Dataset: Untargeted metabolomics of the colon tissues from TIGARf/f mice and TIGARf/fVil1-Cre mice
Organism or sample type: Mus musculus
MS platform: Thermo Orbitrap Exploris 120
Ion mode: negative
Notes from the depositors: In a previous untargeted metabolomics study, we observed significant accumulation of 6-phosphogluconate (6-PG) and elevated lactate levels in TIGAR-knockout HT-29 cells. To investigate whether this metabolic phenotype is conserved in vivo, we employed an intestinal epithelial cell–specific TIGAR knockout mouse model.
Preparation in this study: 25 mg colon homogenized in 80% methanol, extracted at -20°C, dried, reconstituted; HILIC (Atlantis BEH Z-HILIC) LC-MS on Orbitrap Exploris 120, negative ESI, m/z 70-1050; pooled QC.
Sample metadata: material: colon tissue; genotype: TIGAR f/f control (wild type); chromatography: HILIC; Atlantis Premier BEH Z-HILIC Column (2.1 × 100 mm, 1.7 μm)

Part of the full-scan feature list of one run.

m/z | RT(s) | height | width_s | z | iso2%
359.2258 | 27 | 2.0e6 | 4 | - | -
393.0644 | 27 | 1.5e6 | 2 | - | -
255.1966 | 27 | 1.2e6 | 5 | - | -
229.0177 | 27 | 1.0e6 | 2 | - | -
244.1013 | 27 | 8.8e5 | 1 | - | -
365.2686 | 27 | 8.2e5 | 4 | - | -
469.3320 | 27 | 7.2e5 | 3 | - | -
150.0561 | 27 | 6.2e5 | 2 | - | -
108.0455 | 27 | 5.6e5 | 1 | - | -
245.0125 | 27 | 2.2e6 | 1 | - | -
445.3319 | 27 | 1.1e6 | 5 | - | -
339.9771 | 27 | 7.4e5 | 2 | - | -
349.2378 | 27 | 5.2e5 | 2 | - | -
511.3639 | 27 | 4.0e5 | 2 | - | -
277.1446 | 27 | 2.4e6 | 2 | - | -
301.1446 | 27 | 2.3e6 | 2 | - | -
409.2719 | 27 | 1.7e6 | 5 | - | -
253.1810 | 27 | 1.4e6 | 3 | - | -
257.2122 | 27 | 1.3e6 | 5 | - | -
630.3411 | 27 | 7.3e5 | 4 | - | -
438.2702 | 27 | 6.9e5 | 2 | - | -
766.5386 | 27 | 6.0e5 | 1 | - | -
255.1238 | 27 | 4.5e5 | 4 | - | -
435.3113 | 27 | 1.4e6 | 3 | 1 | -
537.3195 | 27 | 1.3e6 | 4 | - | -
319.1914 | 27 | 8.6e5 | 2 | - | -
540.2942 | 27 | 8.5e5 | 2 | - | -
459.3113 | 27 | 8.3e5 | 7 | - | -
596.3571 | 27 | 7.4e5 | 4 | - | -
429.3008 | 27 | 7.1e5 | 3 | - | -
101.0608 | 27 | 6.8e5 | 3 | - | -
273.0768 | 27 | 6.4e5 | 3 | - | -
353.2691 | 27 | 4.6e5 | 5 | - | -
447.2515 | 27 | 4.0e5 | 2 | - | -
267.1966 | 28 | 3.1e6 | 3 | 1 | -
328.2210 | 28 | 1.9e6 | 3 | - | -
363.0175 | 28 | 1.8e6 | 1 | - | -
209.1547 | 28 | 1.5e6 | 4 | - | -
183.0047 | 28 | 1.2e6 | 1 | - | -
431.3163 | 28 | 1.1e6 | 4 | - | -
